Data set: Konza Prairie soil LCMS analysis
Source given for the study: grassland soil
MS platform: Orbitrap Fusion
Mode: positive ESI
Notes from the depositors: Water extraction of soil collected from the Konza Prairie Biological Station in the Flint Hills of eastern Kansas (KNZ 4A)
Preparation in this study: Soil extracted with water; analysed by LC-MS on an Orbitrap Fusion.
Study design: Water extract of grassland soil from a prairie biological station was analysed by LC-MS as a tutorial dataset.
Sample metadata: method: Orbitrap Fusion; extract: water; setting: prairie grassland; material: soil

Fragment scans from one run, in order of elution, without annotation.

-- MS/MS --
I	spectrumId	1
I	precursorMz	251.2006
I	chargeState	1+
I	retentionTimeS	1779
peak	mz	RelativeIntensity
1	66.928	23
2	68.938	17
3	80.974	53
4	93.038	26
5	94.972	100
6	96.976	14
7	105.073	23
8	106.993	27
9	108.984	25
10	110.992	21
11	121.007	36
12	123.067	19
13	125.047	15
14	135.063	36
15	138.963	16
16	140.881	35
17	144.931	14
18	146.978	28
19	149.086	24
20	163.075	23
21	173.070	19
22	175.011	16
23	179.139	14
24	191.061	23
25	201.193	22
26	218.984	39
27	233.005	14
28	237.022	13

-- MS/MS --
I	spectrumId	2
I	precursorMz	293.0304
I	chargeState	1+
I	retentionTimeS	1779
peak	mz	RelativeIntensity
1	95.009	2
2	107.101	3
3	109.103	4
4	132.987	3
5	149.042	3
6	163.023	2
7	173.011	3
8	229.078	3
9	233.021	3
10	261.019	9
11	272.922	28
12	275.215	2
13	290.965	100

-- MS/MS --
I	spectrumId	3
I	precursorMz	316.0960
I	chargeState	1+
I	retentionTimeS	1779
peak	mz	RelativeIntensity
1	59.925	14
2	69.026	10
3	80.964	12
4	83.072	11
5	95.039	15
6	97.091	24
7	106.072	13
8	109.000	18
9	111.107	11
10	112.088	10
11	116.002	31
12	123.059	10
13	138.994	18
14	139.921	10
15	153.066	10
16	154.016	19
17	166.901	13
18	168.999	100
19	183.011	16
20	183.935	15
21	184.955	10
22	194.917	32
23	197.943	68
24	212.942	76
25	234.937	26
26	242.013	11
27	256.984	51
28	284.145	12

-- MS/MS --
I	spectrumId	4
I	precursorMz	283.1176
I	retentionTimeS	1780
peak	mz	RelativeIntensity
1	68.914	25
2	81.054	21
3	83.049	23
4	96.992	26
5	107.008	12
6	108.990	32
7	118.969	100
8	120.998	31
9	123.087	12
10	135.047	28
11	137.076	24
12	139.168	10
13	149.050	18
14	151.088	13
15	154.947	17
16	159.028	16
17	163.053	16
18	165.078	13
19	190.959	11
20	205.088	25
21	207.067	19
22	208.928	14
23	218.945	40
24	222.991	14
25	236.774	13
26	239.011	11
27	251.130	34
28	265.067	17

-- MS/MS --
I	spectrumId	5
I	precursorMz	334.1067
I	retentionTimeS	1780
peak	mz	RelativeIntensity
1	69.988	15
2	95.030	14
3	112.950	85
4	117.149	20
5	135.001	61
6	137.990	13
7	138.998	14
8	142.959	18
9	149.864	14
10	155.079	13
11	157.969	31
12	160.967	29
13	183.097	17
14	189.065	13
15	199.060	16
16	239.041	13
17	246.978	22
18	255.252	24
19	256.970	18
20	262.985	29
21	270.063	14
22	274.176	19
23	275.018	100
24	276.061	15
25	288.046	14
26	290.053	21
27	302.212	30
28	316.081	22

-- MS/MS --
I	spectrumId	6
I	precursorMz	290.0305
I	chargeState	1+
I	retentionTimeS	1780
peak	mz	RelativeIntensity
1	160.035	2
2	250.103	2
3	270.065	41
4	288.090	85
5	290.030	100

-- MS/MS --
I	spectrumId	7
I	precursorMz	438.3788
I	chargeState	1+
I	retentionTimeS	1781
peak	mz	RelativeIntensity
1	71.005	27
2	84.996	15
3	86.894	4
4	88.905	100
5	98.976	5
6	108.984	4
7	111.086	6
8	112.015	5
9	116.076	4
10	116.983	7
11	132.979	61
12	134.155	4
13	135.877	4
14	150.971	8
15	177.026	15
16	195.031	12
17	227.073	13
18	239.089	12
19	271.296	4
20	276.015	6
21	285.140	4
22	321.987	10
23	343.083	4
24	374.962	5
25	376.054	4
26	385.106	6
27	403.274	8
28	406.313	7

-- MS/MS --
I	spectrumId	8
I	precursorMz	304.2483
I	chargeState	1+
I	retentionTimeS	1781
peak	mz	RelativeIntensity
1	54.897	19
2	56.955	16
3	66.967	35
4	70.933	25
5	78.968	15
6	80.899	81
7	82.979	34
8	85.005	33
9	92.963	41
10	95.004	72
11	97.050	44
12	99.036	15
13	107.068	29
14	109.103	75
15	111.007	100
16	118.896	24
17	121.044	62
18	123.118	40
19	133.040	22
20	135.076	59
21	137.091	16
22	139.055	29
23	147.011	15
24	148.986	18
25	151.005	15
26	153.051	22
27	163.089	18
28	251.167	34

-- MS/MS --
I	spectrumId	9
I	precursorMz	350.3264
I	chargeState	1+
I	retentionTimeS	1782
peak	mz	RelativeIntensity
1	57.027	17
2	70.945	36
3	82.946	7
4	84.971	26
5	88.957	100
6	97.133	6
7	106.965	12
8	121.053	8
9	133.010	24
10	137.073	6
11	150.037	9
12	150.997	16
13	171.065	5
14	176.150	6
15	182.981	6
16	198.996	5
17	207.080	8
18	209.031	7
19	274.245	5
20	279.081	5
21	286.724	11
22	290.070	5
23	300.057	9
24	305.055	5
25	306.303	5
26	318.134	27
27	332.135	16
28	333.371	5

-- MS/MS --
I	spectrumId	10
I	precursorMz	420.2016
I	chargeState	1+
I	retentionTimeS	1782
peak	mz	RelativeIntensity
1	81.001	6
2	83.000	3
3	84.973	2
4	110.986	4
5	119.087	100
6	128.898	10
7	137.055	7
8	146.988	4
9	148.964	3
10	170.999	31
11	184.991	3
12	228.983	2
13	264.995	9
14	283.100	16
15	388.198	2

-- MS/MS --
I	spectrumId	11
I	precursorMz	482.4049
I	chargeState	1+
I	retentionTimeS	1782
peak	mz	RelativeIntensity
1	56.916	12
2	70.965	22
3	85.056	21
4	88.910	100
5	90.967	6
6	94.967	6
7	111.884	51
8	133.035	81
9	177.033	25
10	182.990	9
11	194.981	6
12	198.073	7
13	211.125	10
14	227.158	23
15	254.113	9
16	255.118	13
17	272.122	6
18	281.281	6
19	283.124	9
20	284.132	6
21	285.174	21
22	305.203	9
23	328.757	12
24	346.235	6
25	351.096	6
26	383.050	8
27	414.898	7
28	464.269	7

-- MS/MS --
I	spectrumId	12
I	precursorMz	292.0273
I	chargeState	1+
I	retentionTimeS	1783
peak	mz	RelativeIntensity
1	251.940	3
2	271.983	36
3	290.043	100

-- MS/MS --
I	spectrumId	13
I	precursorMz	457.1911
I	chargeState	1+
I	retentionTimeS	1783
peak	mz	RelativeIntensity
1	111.909	100
2	112.923	31
3	113.943	12

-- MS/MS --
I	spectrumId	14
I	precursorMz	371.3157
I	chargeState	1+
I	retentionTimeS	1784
peak	mz	RelativeIntensity
1	81.059	10
2	87.956	7
3	88.984	17
4	90.977	9
5	97.010	9
6	101.027	68
7	110.943	65
8	123.090	14
9	128.945	100
10	133.036	14
11	135.000	8
12	136.965	7
13	143.081	16
14	147.033	62
15	215.015	22
16	229.110	14
17	239.016	8
18	244.974	7
19	258.904	8
20	261.951	9
21	271.129	24
22	284.931	17
23	290.066	10
24	293.069	11
25	325.143	10
26	329.197	11
27	339.112	8
28	353.245	8

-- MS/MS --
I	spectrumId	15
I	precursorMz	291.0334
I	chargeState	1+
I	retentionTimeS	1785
peak	mz	RelativeIntensity
1	251.002	3
2	270.976	33
3	288.989	100

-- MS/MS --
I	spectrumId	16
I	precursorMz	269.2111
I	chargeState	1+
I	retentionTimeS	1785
peak	mz	RelativeIntensity
1	54.989	31
2	67.014	50
3	68.947	54
4	70.951	21
5	81.008	100
6	82.945	60
7	84.983	86
8	93.048	31
9	94.993	85
10	97.086	52
11	107.006	58
12	108.988	78
13	119.049	31
14	121.059	66
15	123.132	29
16	124.976	31
17	131.050	23
18	133.060	68
19	134.985	33
20	137.095	25
21	139.046	30
22	149.046	53
23	150.997	34
24	154.988	47
25	159.098	30
26	205.052	30
27	222.957	68
28	237.039	40

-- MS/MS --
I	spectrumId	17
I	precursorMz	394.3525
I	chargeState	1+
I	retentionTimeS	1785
peak	mz	RelativeIntensity
1	69.019	3
2	70.984	25
3	72.949	6
4	83.107	2
5	85.055	21
6	88.923	100
7	103.103	4
8	107.023	9
9	109.125	3
10	126.989	2
11	128.846	4
12	130.981	2
13	132.948	45
14	135.142	3
15	137.093	2
16	150.984	10
17	177.084	9
18	185.023	2
19	195.141	15
20	214.207	3
21	224.985	2
22	227.180	3
23	246.107	3
24	251.026	2
25	261.010	2
26	313.136	7
27	334.168	5
28	362.186	9

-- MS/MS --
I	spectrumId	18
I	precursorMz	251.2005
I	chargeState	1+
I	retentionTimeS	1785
peak	mz	RelativeIntensity
1	54.951	17
2	56.963	25
3	66.918	42
4	76.935	18
5	81.010	79
6	82.985	50
7	94.942	100
8	105.002	49
9	107.051	31
10	109.126	49
11	112.916	17
12	119.028	22
13	121.024	35
14	130.963	20
15	134.926	45
16	140.834	42
17	147.041	22
18	149.170	30
19	164.973	14
20	172.963	22
21	174.859	17
22	177.110	15
23	186.981	21
24	191.161	37
25	205.074	24
26	219.029	67
27	233.241	21
28	237.033	18

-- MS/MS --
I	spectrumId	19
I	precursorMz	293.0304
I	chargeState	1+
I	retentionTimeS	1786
peak	mz	RelativeIntensity
1	81.066	3
2	92.969	3
3	94.965	5
4	107.019	3
5	109.026	2
6	135.086	2
7	147.014	2
8	148.933	4
9	172.985	3
10	229.004	2
11	253.059	2
12	261.124	9
13	272.964	35
14	275.116	4
15	290.975	100

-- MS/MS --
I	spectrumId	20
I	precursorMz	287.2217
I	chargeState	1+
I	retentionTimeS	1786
peak	mz	RelativeIntensity
1	56.911	34
2	66.982	33
3	68.968	79
4	70.979	27
5	81.005	56
6	83.103	55
7	86.973	25
8	95.053	80
9	106.991	75
10	109.025	100
11	111.022	43
12	111.911	52
13	119.091	33
14	121.044	71
15	123.047	54
16	133.041	26
17	135.019	63
18	139.079	41
19	149.011	35
20	177.104	50
21	182.911	31
22	192.030	29
23	195.208	55
24	209.047	54
25	223.062	34
26	224.116	24
27	229.035	30
28	255.027	26

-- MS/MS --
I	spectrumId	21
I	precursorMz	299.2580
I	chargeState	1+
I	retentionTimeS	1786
peak	mz	RelativeIntensity
1	69.033	48
2	70.953	21
3	80.987	51
4	82.995	53
5	84.984	31
6	92.984	28
7	95.038	100
8	96.920	59
9	99.023	26
10	107.050	27
11	109.045	58
12	112.969	21
13	121.004	47
14	123.018	40
15	133.014	39
16	135.139	26
17	137.002	35
18	140.026	22
19	147.134	34
20	156.074	24
21	163.042	26
22	169.032	24
23	179.049	24
24	193.109	20
25	207.198	22
26	239.054	26
27	267.068	35
28	268.258	57

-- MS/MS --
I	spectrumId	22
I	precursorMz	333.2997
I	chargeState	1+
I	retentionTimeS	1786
peak	mz	RelativeIntensity
1	56.901	68
2	83.008	29
3	85.047	38
4	88.952	100
5	96.954	29
6	98.893	57
7	108.945	56
8	116.008	99
9	121.050	32
10	133.131	26
11	134.004	31
12	135.080	54
13	146.810	28
14	149.037	56
15	150.002	43
16	156.932	71
17	174.965	28
18	188.221	27
19	189.094	40
20	213.011	39
21	241.151	30
22	245.084	52
23	253.321	30
24	257.039	52
25	272.975	39
26	274.139	58
27	288.049	43
28	301.020	62

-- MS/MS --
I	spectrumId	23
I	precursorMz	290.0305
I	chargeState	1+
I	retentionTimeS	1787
peak	mz	RelativeIntensity
1	160.001	3
2	250.017	3
3	270.099	56
4	288.063	100

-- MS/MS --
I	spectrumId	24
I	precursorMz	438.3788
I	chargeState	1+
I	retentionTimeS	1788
peak	mz	RelativeIntensity
1	56.921	29
2	70.917	21
3	72.929	9
4	83.028	7
5	85.047	15
6	88.934	100
7	97.037	7
8	102.987	4
9	124.870	4
10	132.964	64
11	151.064	11
12	177.179	7
13	181.081	4
14	195.098	4
15	227.155	5
16	239.126	11
17	242.042	5
18	243.118	4
19	270.997	4
20	276.297	4
21	297.066	5
22	315.068	4
23	325.242	4
24	339.133	4
25	348.764	5
26	357.120	5
27	403.273	5
28	406.266	6

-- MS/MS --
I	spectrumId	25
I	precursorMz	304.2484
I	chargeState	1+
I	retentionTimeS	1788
peak	mz	RelativeIntensity
1	54.937	14
2	68.885	85
3	70.969	24
4	79.049	22
5	81.001	97
6	82.992	37
7	85.016	21
8	92.995	40
9	95.043	100
10	97.081	35
11	99.120	14
12	107.048	39
13	108.991	60
14	111.037	87
15	121.010	67
16	123.026	43
17	133.056	24
18	135.052	58
19	137.040	18
20	138.983	39
21	146.988	24
22	149.026	30
23	152.966	15
24	158.969	14
25	163.113	15
26	215.000	15
27	233.170	13
28	251.151	23

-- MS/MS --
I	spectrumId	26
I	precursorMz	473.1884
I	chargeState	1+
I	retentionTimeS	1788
peak	mz	RelativeIntensity
1	111.933	100
2	112.952	32
3	114.064	12

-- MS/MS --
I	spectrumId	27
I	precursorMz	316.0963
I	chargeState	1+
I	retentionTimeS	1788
peak	mz	RelativeIntensity
1	56.894	14
2	80.985	15
3	83.028	19
4	95.048	20
5	97.110	16
6	109.122	24
7	111.975	15
8	116.039	36
9	121.123	17
10	122.994	23
11	137.050	14
12	139.058	19
13	139.874	23
14	153.900	30
15	166.982	13
16	168.958	100
17	172.055	25
18	183.026	24
19	183.935	19
20	194.999	29
21	197.998	73
22	212.967	61
23	235.008	31
24	245.046	17
25	256.146	13
26	257.064	46
27	263.190	14
28	284.117	23

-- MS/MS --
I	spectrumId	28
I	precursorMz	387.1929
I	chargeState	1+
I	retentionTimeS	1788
peak	mz	RelativeIntensity
1	56.890	4
2	71.048	3
3	82.920	11
4	101.037	5
5	174.899	60
6	181.059	2
7	226.987	6
8	230.948	19
9	275.002	28
10	331.054	100
11	331.662	8

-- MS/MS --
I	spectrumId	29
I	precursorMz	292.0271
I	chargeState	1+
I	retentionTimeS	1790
peak	mz	RelativeIntensity
1	160.080	3
2	251.995	3
3	272.062	33
4	290.050	100

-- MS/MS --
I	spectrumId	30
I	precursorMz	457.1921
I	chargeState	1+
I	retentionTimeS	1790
peak	mz	RelativeIntensity
1	111.899	100
2	112.889	34
3	113.938	12

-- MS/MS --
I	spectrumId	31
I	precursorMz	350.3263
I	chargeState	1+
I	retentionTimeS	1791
peak	mz	RelativeIntensity
1	56.921	34
2	69.019	7
3	70.920	29
4	84.946	29
5	88.956	100
6	109.122	5
7	116.060	4
8	117.032	4
9	133.018	18
10	147.077	4
11	149.983	4
12	151.001	28
13	181.990	5
14	200.979	5
15	207.138	7
16	227.112	4
17	230.127	4
18	232.976	4
19	268.105	4
20	274.199	7
21	283.075	4
22	287.043	5
23	290.033	10
24	304.204	5
25	305.343	4
26	306.296	6
27	318.239	23
28	333.337	5

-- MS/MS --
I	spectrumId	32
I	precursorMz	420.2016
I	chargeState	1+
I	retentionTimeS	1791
peak	mz	RelativeIntensity
1	56.893	5
2	69.012	5
3	80.934	3
4	83.028	5
5	84.960	3
6	99.076	3
7	111.048	5
8	119.101	100
9	128.949	11
10	136.937	9
11	149.059	5
12	156.989	2
13	171.046	53
14	174.920	3
15	187.086	3
16	265.091	9
17	283.102	12
18	292.037	2
19	332.065	3
20	339.143	2
21	357.025	2
22	385.175	5
23	388.095	3

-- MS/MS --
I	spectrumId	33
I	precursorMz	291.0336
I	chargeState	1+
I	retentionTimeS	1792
peak	mz	RelativeIntensity
1	160.983	2
2	251.072	3
3	270.899	30
4	288.976	86
5	291.033	100

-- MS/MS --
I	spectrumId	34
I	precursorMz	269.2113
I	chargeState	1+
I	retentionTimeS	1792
peak	mz	RelativeIntensity
1	54.914	24
2	69.049	35
3	70.998	24
4	80.993	90
5	83.021	47
6	84.895	98
7	92.928	55
8	94.977	78
9	97.086	48
10	106.939	61
11	109.034	69
12	111.103	30
13	113.062	22
14	120.963	51
15	123.042	30
16	124.964	25
17	133.038	100
18	134.945	52
19	137.010	29
20	144.944	23
21	149.032	56
22	151.092	29
23	153.035	22
24	155.010	38
25	162.994	33
26	205.071	26
27	222.953	56
28	237.112	32

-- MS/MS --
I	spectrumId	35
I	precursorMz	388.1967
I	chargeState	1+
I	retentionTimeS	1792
peak	mz	RelativeIntensity
1	56.943	2
2	70.986	5
3	82.910	11
4	84.088	4
5	100.985	9
6	101.991	2
7	110.937	6
8	129.032	10
9	146.952	6
10	174.915	42
11	175.942	24
12	180.885	2
13	227.146	6
14	228.058	5
15	231.035	12
16	232.001	17
17	275.087	16
18	276.099	25
19	308.233	5
20	331.113	28
21	332.102	100
22	356.158	3
23	370.054	2

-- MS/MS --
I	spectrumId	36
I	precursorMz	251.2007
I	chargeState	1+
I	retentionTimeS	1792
peak	mz	RelativeIntensity
1	56.892	16
2	66.926	34
3	83.048	36
4	85.087	16
5	92.993	29
6	94.949	100
7	96.960	14
8	105.081	55
9	107.064	35
10	109.056	40
11	111.050	18
12	119.126	28
13	121.136	27
14	135.064	29
15	140.918	16
16	145.026	19
17	147.099	24
18	148.993	27
19	150.971	15
20	162.933	21
21	175.008	14
22	190.973	36
23	205.054	24
24	207.023	15
25	209.136	16
26	215.266	17
27	219.036	85
28	232.901	28

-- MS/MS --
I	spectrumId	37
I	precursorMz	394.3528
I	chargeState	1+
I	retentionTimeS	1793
peak	mz	RelativeIntensity
1	69.022	3
2	70.907	28
3	85.011	19
4	87.085	8
5	89.003	100
6	96.943	4
7	97.951	3
8	99.028	4
9	106.999	9
10	112.847	4
11	120.976	3
12	132.977	53
13	149.041	10
14	151.053	9
15	159.208	4
16	168.980	4
17	176.998	12
18	193.102	3
19	195.069	16
20	203.195	5
21	214.762	4
22	253.091	3
23	295.126	3
24	312.194	6
25	326.937	4
26	330.128	4
27	362.160	9
28	376.230	4

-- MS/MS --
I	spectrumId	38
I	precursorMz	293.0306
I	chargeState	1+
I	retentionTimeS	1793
peak	mz	RelativeIntensity
1	95.008	4
2	107.069	3
3	109.013	3
4	135.060	2
5	148.917	6
6	161.029	2
7	172.968	3
8	180.110	3
9	233.082	4
10	253.020	4
11	261.119	7
12	272.939	33
13	275.177	4
14	290.981	100

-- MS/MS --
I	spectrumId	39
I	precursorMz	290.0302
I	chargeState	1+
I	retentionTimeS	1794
peak	mz	RelativeIntensity
1	160.060	3
2	250.024	3
3	269.991	52
4	288.050	100

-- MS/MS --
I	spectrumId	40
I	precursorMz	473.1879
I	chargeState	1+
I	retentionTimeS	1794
peak	mz	RelativeIntensity
1	111.945	100
2	112.983	29
3	114.045	13
4	184.097	2
5	231.174	2

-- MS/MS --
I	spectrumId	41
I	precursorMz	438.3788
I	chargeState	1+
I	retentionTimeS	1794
peak	mz	RelativeIntensity
1	56.950	19
2	71.036	16
3	72.994	5
4	82.949	3
5	85.010	19
6	86.951	4
7	88.900	100
8	97.003	8
9	114.896	4
10	115.973	3
11	117.009	8
12	133.025	57
13	134.873	4
14	150.929	6
15	176.950	9
16	195.058	9
17	197.159	5
18	201.061	3
19	207.005	4
20	239.120	9
21	245.185	4
22	273.012	7
23	308.030	3
24	343.184	5
25	377.373	4
26	403.185	3
27	406.188	9
28	421.162	4

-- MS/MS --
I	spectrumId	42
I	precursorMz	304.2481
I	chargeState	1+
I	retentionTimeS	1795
peak	mz	RelativeIntensity
1	56.915	14
2	66.976	43
3	68.944	81
4	70.879	25
5	80.979	82
6	82.916	45
7	85.012	25
8	93.094	36
9	94.988	100
10	97.032	35
11	99.004	17
12	104.995	12
13	106.973	37
14	109.032	47
15	111.060	95
16	119.022	16
17	121.035	68
18	122.988	42
19	133.065	21
20	134.998	54
21	137.028	16
22	138.995	30
23	147.070	14
24	148.952	23
25	150.966	12
26	163.024	13
27	233.124	12
28	251.241	27

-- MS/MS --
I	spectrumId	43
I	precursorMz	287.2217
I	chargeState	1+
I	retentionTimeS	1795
peak	mz	RelativeIntensity
1	68.963	82
2	81.084	84
3	83.000	79
4	84.942	35
5	93.078	48
6	95.029	86
7	97.053	40
8	106.959	63
9	109.059	100
10	111.141	61
11	111.987	29
12	113.032	31
13	121.005	65
14	133.090	50
15	135.037	61
16	139.010	41
17	145.104	37
18	151.063	38
19	163.097	29
20	167.103	30
21	191.102	36
22	195.011	84
23	213.054	29
24	223.088	39
25	229.039	57
26	251.078	46
27	269.101	39
28	270.069	34

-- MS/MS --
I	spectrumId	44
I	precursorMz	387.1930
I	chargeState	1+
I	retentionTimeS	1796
peak	mz	RelativeIntensity
1	56.937	2
2	70.969	3
3	83.046	10
4	101.042	5
5	174.972	55
6	227.020	6
7	231.010	18
8	275.099	27
9	331.149	100

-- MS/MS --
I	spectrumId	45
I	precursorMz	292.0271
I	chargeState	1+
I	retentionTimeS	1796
peak	mz	RelativeIntensity
1	251.933	3
2	272.082	33
3	290.019	100

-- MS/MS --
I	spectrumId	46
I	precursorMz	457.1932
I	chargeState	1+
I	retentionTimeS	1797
peak	mz	RelativeIntensity
1	111.957	100
2	112.938	36
3	113.902	11

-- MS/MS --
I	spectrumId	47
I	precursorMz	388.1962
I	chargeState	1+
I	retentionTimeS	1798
peak	mz	RelativeIntensity
1	70.908	4
2	82.949	9
3	83.956	3
4	101.044	6
5	102.063	3
6	111.035	3
7	129.056	4
8	147.019	3
9	174.890	53
10	175.940	22
11	226.935	4
12	227.980	4
13	231.065	10
14	232.137	12
15	274.988	14
16	276.025	20
17	308.207	3
18	331.093	26
19	332.098	100

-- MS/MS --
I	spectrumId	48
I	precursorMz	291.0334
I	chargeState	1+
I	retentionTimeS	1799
peak	mz	RelativeIntensity
1	251.146	2
2	271.042	35
3	289.012	90
4	291.032	100

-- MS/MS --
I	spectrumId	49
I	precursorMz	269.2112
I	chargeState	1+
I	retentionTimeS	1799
peak	mz	RelativeIntensity
1	54.919	18
2	56.891	100
3	68.962	26
4	80.980	63
5	82.959	28
6	92.995	31
7	95.098	57
8	96.949	31
9	105.012	15
10	107.046	33
11	109.111	29
12	111.012	18
13	112.997	12
14	120.990	36
15	123.069	28
16	125.043	18
17	131.077	16
18	133.073	45
19	135.053	28
20	137.073	14
21	149.025	28
22	154.995	24
23	159.125	12
24	205.067	17
25	209.061	13
26	222.954	37
27	237.034	31
28	251.148	14

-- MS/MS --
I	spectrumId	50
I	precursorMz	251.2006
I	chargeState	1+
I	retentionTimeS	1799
peak	mz	RelativeIntensity
1	66.981	45
2	68.929	20
3	79.027	21
4	81.049	54
5	82.971	28
6	92.991	42
7	95.102	100
8	104.875	51
9	106.946	35
10	109.058	35
11	123.001	23
12	125.158	16
13	133.150	20
14	135.085	27
15	141.000	29
16	145.144	18
17	147.052	27
18	148.838	20
19	159.106	15
20	172.993	16
21	175.088	16
22	177.012	20
23	186.938	18
24	191.099	48
25	205.084	31
26	218.930	39
27	233.136	34
28	236.959	16

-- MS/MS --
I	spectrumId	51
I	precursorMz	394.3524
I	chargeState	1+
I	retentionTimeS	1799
peak	mz	RelativeIntensity
1	69.057	5
2	70.974	31
3	72.962	4
4	82.945	4
5	85.107	26
6	88.940	100
7	96.990	6
8	99.064	3
9	107.006	6
10	110.952	3
11	113.100	6
12	116.068	4
13	116.987	3
14	133.007	49
15	148.965	6
16	150.960	12
17	154.891	4
18	166.964	3
19	176.986	11
20	195.078	20
21	231.037	4
22	247.146	4
23	299.064	6
24	313.238	3
25	330.160	6
26	334.037	4
27	362.218	5
28	376.249	5
